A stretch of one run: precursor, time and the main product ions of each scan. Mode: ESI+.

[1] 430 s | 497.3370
m/e = 497.337,494.329,494.829,495.329,133.091,241.225,371.225,89.062,177.118,251.088,207.062,133.068,472.309,242.238,144.080,472.820,124.081,419.242
Height = 999,129,76,56,36,27,21,20,16,11,11,10,10,9,7,7,7,7

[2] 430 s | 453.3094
m/e = 453.309,450.300,450.801,451.306,133.091,89.063,428.285,277.105,241.221,353.212,371.222,251.090,275.118,227.116,333.201,262.135,218.110,428.793
Height = 999,293,253,71,60,59,53,32,32,32,29,28,23,20,17,17,16,16

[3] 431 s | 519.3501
m/e = 519.349,517.388,516.340,516.840,89.063,133.089,177.118
Height = 999,572,110,78,37,33,31

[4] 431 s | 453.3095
m/e = 453.309,450.301,450.802,133.092,451.302,89.062,428.284,371.225,277.106,251.088,207.062,177.119,428.787,321.135,85.105,429.286,181.045,262.137
Height = 999,365,211,93,70,48,47,44,41,39,37,32,24,23,21,21,20,20

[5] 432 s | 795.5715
m/e = 795.571,793.550,133.090
Height = 999,23,6

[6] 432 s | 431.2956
m/e = 429.333,431.294,428.287,428.787,406.273,251.089
Height = 999,351,294,273,49,47

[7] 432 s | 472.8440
m/e = 133.090,89.061,177.120,471.341,251.086,450.303,277.109,471.318,144.081,427.329,333.199,450.801,207.065,289.173,371.228,107.085,183.081,393.326
Height = 999,827,625,447,416,410,390,384,270,254,244,236,225,225,201,187,187,183

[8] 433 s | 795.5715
m/e = 795.571,793.551
Height = 999,17

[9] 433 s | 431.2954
m/e = 429.332,431.295,428.286,428.788,251.091,406.271,89.062,277.101,133.089
Height = 999,337,330,321,59,56,55,51,50

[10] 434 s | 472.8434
m/e = 89.062,133.090,154.090,471.311,85.104,251.087,277.107,381.325,450.297,177.119,142.093,233.081,124.085,144.085,221.048,437.358,321.130,239.063
Height = 999,865,441,431,426,365,351,341,339,309,244,242,233,217,213,189,187,183

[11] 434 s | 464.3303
m/e = 464.324,133.089,177.120,289.173,89.063,451.220,439.283,333.204,318.212,433.207,207.062,85.105,375.212,251.086,461.303,277.104,111.121,156.082
Height = 999,821,316,301,293,293,279,231,214,200,183,170,164,157,142,127,120,118

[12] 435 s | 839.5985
m/e = 839.598,837.580,133.090,177.117
Height = 999,13,8,5

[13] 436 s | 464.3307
m/e = 133.091,89.062,177.117,289.174,333.202,318.216,85.102,439.281,433.208,451.225,375.209,283.183,419.205,131.079,452.224,119.090,415.282,461.303
Height = 999,848,478,242,222,210,209,198,195,187,181,167,163,141,133,132,125,123

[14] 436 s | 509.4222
m/e = 507.345,133.090,89.061,177.119,362.243,85.106,327.214,333.199,289.172,377.228,111.120,277.103,134.095,419.242,113.135,375.214,90.064
Height = 999,476,393,352,120,116,78,76,65,63,61,61,59,48,47,45,43

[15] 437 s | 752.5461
m/e = 752.547,749.525
Height = 999,17

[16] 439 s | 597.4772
m/e = 133.090,89.062,177.119,595.405,134.094,221.146,85.104,381.107,117.095,415.269,127.153,233.085,362.748,149.065,131.075,71.087,597.474,99.121
Height = 999,501,466,162,130,102,101,85,74,67,57,56,52,49,46,46,45,43

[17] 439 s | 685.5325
m/e = 133.090,177.118,89.062,183.218,683.452,315.299,221.145,619.460,503.324,175.102,271.274,355.295,87.046,682.468,113.135,362.247,685.528,117.093
Height = 999,627,584,115,85,78,73,72,71,70,70,67,66,62,59,53,52,50

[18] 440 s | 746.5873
m/e = 133.090,746.588,177.118,729.561,89.062,221.146,183.216,730.562,315.298,127.152,85.104,271.273,227.246,175.101,131.075,547.350,309.200,134.092
Height = 999,624,519,365,309,150,126,104,102,85,82,78,77,67,61,56,49,47

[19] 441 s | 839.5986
m/e = 839.599,133.089,837.585
Height = 999,8,7

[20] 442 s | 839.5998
m/e = 839.599,835.647,133.090
Height = 999,6,6

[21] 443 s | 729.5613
m/e = 133.090,177.119,89.062,183.217,117.094,315.303,85.104,127.153,134.094,271.273,221.145,227.242,175.102,87.045,113.135,726.497,161.120,131.074
Height = 999,507,471,137,114,112,108,100,98,96,92,69,65,62,62,61,61,48

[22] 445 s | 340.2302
m/e = 340.231,251.089,207.063,277.104,163.082,105.037,233.077,318.215,163.033,227.113,249.125,183.084,161.070,321.135,205.098,189.049,298.286,181.044
Height = 999,244,217,216,175,166,153,153,130,123,120,98,90,86,86,74,48,46

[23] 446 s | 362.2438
m/e = 362.244,251.090,277.105,340.230,233.078,207.062,183.084,163.031,321.134,249.124,340.730,161.068,271.144,225.069,181.043,227.111,319.223,208.061
Height = 999,199,133,110,95,91,79,79,73,64,60,52,44,40,38,38,31,30

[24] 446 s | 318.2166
m/e = 318.217,251.089,277.105,207.061,233.079,149.064,163.034,161.071,150.069,227.110,296.203,183.082,205.099,181.046,89.026,145.022,296.702,106.041
Height = 999,342,322,275,189,187,165,159,147,125,121,116,93,90,85,81,70,66

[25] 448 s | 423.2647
m/e = 180.996,153.000,162.985,199.007,134.989,181.999,237.060
Height = 999,484,331,160,113,49,45

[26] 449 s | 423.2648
m/e = 180.996,153.000,162.985,199.007,134.988,181.999,237.060
Height = 999,526,379,167,116,46,41

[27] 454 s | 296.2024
m/e = 296.202,207.061,251.088,277.107,163.034,183.085,233.077,161.070,205.099,181.045,274.192,225.071,145.023,189.049,139.056,148.063,278.111,126.047
Height = 999,506,477,293,288,286,275,230,225,201,144,127,126,107,98,64,62,57

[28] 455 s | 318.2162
m/e = 318.218,149.066,251.087,207.060,150.068,277.106,227.114,233.079,161.070,205.096,225.072,296.201,181.045,183.085,163.030,189.050,106.040,105.038
Height = 999,552,391,340,282,279,217,185,173,163,149,137,117,111,110,97,70,69

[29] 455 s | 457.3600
m/e = 457.363,207.181,229.167,455.363,233.160,399.318,437.360,247.175,189.169,215.150,400.321,208.187,438.353,133.105,419.351,231.184,248.181,135.122
Height = 999,98,75,51,49,47,45,31,20,19,16,15,14,11,11,10,10,10

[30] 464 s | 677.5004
m/e = 677.500,365.147,337.115,366.151,338.120
Height = 999,410,243,63,36

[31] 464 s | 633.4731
m/e = 633.472,630.259,631.446,410.139,337.114,631.266,261.117,549.327,262.122,508.219,409.138,338.109,138.098
Height = 999,50,43,22,21,17,13,10,10,9,9,6,6

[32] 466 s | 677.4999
m/e = 677.500,365.146,337.113,366.150,338.118,675.466,631.409
Height = 999,230,133,54,32,12,9

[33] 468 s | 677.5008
m/e = 677.499,365.146,337.115,366.151,338.120
Height = 999,381,194,52,26

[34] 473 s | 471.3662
m/e = 453.350,383.339,454.344,469.352,425.353,261.122,123.123
Height = 999,368,301,297,282,197,177

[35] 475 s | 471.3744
m/e = 471.378,453.351,191.183,383.328,469.355,425.356,189.119,219.184
Height = 999,140,49,47,45,43,36,31

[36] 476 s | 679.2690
m/e = 365.147,677.499,337.114,366.151,338.115
Height = 999,964,574,216,91

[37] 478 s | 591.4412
m/e = 411.373,589.444,412.376,429.384,591.449
Height = 999,464,281,42,40

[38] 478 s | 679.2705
m/e = 365.145,677.500,337.113,366.148,338.114
Height = 999,737,431,184,100

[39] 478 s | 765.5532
m/e = 765.554,449.315,450.320,337.113,451.280,452.282,763.522,762.545
Height = 999,374,77,77,58,25,18,17

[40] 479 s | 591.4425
m/e = 411.374,589.444,412.377,413.378,429.385
Height = 999,521,363,57,48

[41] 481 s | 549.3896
m/e = 549.389,546.419,337.116,547.374,547.420,546.366,546.507,123.120
Height = 999,238,77,76,70,26,18,15

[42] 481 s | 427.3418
m/e = 427.346,381.326,340.285,107.087,161.138,175.112,187.117
Height = 999,140,109,93,58,58,53

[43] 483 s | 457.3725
m/e = 455.364,421.357,422.361,439.366,437.354,133.105,149.141,215.151,440.374,419.346,175.153,438.354,187.154
Height = 999,488,188,181,135,70,56,56,55,52,47,42,41

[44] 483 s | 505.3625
m/e = 505.364,502.393,503.394,503.346,337.168
Height = 999,304,96,62,26

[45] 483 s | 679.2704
m/e = 365.145,677.498,337.114,366.150,338.116
Height = 999,587,501,250,88

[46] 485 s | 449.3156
m/e = 449.313,447.281,447.317,161.139,387.329
Height = 999,43,38,31,31

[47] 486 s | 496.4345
m/e = 493.340,494.346,89.062,365.199,441.223
Height = 999,564,318,271,253

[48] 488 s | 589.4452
m/e = 589.444,411.373,412.376,429.386,587.423,365.148
Height = 999,573,107,35,35,24

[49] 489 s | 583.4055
m/e = 583.406,133.088,581.390,89.060,483.376,580.886
Height = 999,36,31,28,27,27

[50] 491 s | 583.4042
m/e = 583.408,263.002,180.997,483.381,264.005,244.989,581.386,267.160,235.002
Height = 999,99,78,52,44,39,38,36,29

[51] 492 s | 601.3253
m/e = 601.326,315.105,545.264,527.250,259.041,179.073,471.186,499.257,501.272,316.107,443.191,528.257,546.265,177.033,599.426,472.189,500.259,215.049
Height = 999,390,161,152,131,105,102,93,56,45,35,35,34,27,23,19,19,18

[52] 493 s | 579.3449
m/e = 263.002,180.995,235.006,244.992,319.065,264.005,219.011,199.007,237.059,153.000,162.982,449.205,216.993,375.129,291.070,281.013,393.140
Height = 999,441,350,206,145,102,98,91,86,75,65,64,63,59,47,42,41

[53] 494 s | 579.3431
m/e = 263.002,180.994,235.006,244.990,319.064,199.005,264.004,216.996,219.010,237.059,152.998,162.982,375.129,449.202,393.140,191.013,291.070
Height = 999,396,276,191,149,99,96,84,82,74,73,71,67,67,47,41,40

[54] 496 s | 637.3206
m/e = 581.257,637.320,393.096,525.192,582.261,337.031,526.198,147.121,394.098,583.260,469.123,239.053
Height = 999,440,347,320,320,203,85,71,62,56,50,43

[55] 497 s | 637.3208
m/e = 581.257,637.321,393.096,525.193,582.260,337.032,526.196,147.121,394.099,469.130,583.263,239.052
Height = 999,406,405,321,306,297,82,74,67,60,58,43

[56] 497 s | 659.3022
m/e = 659.303,657.475,583.271,656.413,475.362,136.064
Height = 999,116,23,17,15,15

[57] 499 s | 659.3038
m/e = 659.302,657.469,136.068,337.115
Height = 999,281,51,44

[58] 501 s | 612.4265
m/e = 612.427,609.436,609.364,315.106,283.275,117.092,610.447,317.167
Height = 999,54,52,49,48,26,26,25

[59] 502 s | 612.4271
m/e = 612.426,609.421,609.341,610.454,317.181,189.169,609.930,269.137,283.271,610.315,179.072,186.128,233.161,389.185,561.256
Height = 999,90,40,38,37,34,30,28,28,27,26,26,25,25,25

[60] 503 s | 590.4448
m/e = 587.427,588.429,411.375,108.086,99.083,587.341,115.077,397.225,157.126,337.115,87.044
Height = 999,443,113,91,73,63,63,52,49,48,48

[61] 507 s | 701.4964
m/e = 701.496,365.146,699.453,659.304,310.287,697.950
Height = 999,39,26,15,14,14

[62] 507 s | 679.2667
m/e = 365.144,337.112,366.147,338.114,309.284
Height = 999,429,176,75,65

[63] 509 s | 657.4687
m/e = 657.468,655.454,338.113,337.118
Height = 999,46,17,17

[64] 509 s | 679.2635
m/e = 365.143,337.112,366.147,338.113,677.445
Height = 999,470,195,86,44

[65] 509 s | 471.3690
m/e = 471.376,469.361,307.115,121.100,161.135
Height = 999,143,75,51,49

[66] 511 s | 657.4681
m/e = 657.469,339.116,337.114,655.467,581.342,338.116,654.458
Height = 999,167,89,76,61,58,49

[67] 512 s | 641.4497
m/e = 641.446,325.205,337.113,639.449,639.382,305.158
Height = 999,152,101,101,46,35

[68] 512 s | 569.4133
m/e = 569.413,368.361,311.304,567.384,369.358,567.435
Height = 999,252,72,56,46,45

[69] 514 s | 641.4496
m/e = 641.448,337.112,325.205,305.167,638.434,639.458
Height = 999,68,47,39,22,21

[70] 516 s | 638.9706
m/e = 337.112,325.206,637.424,635.424,305.169,338.128,234.187,447.315
Height = 999,753,328,289,207,193,180,173

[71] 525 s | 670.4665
m/e = 670.467,667.529,667.422,667.473,668.525,668.483,325.208,668.421,365.141
Height = 999,116,115,67,56,43,36,35,34

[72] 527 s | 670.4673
m/e = 670.467,667.413,667.519,667.466,668.409,668.531,429.304,365.138,325.203,447.299
Height = 999,44,34,27,27,22,15,14,14,14

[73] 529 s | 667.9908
m/e = 665.466,365.150,664.470,186.126
Height = 999,454,334,287

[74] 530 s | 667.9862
m/e = 665.499,664.477,665.439,666.445,365.140,313.209
Height = 999,888,579,517,444,400

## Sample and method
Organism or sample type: Homo sapiens
Mass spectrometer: maXis
Preparation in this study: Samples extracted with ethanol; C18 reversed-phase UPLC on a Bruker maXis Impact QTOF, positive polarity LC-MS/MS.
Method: C18 RP-UPLC maXis Impact positive mode
Clinical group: healthy late preterm infant
Material: skin swab
Keywords: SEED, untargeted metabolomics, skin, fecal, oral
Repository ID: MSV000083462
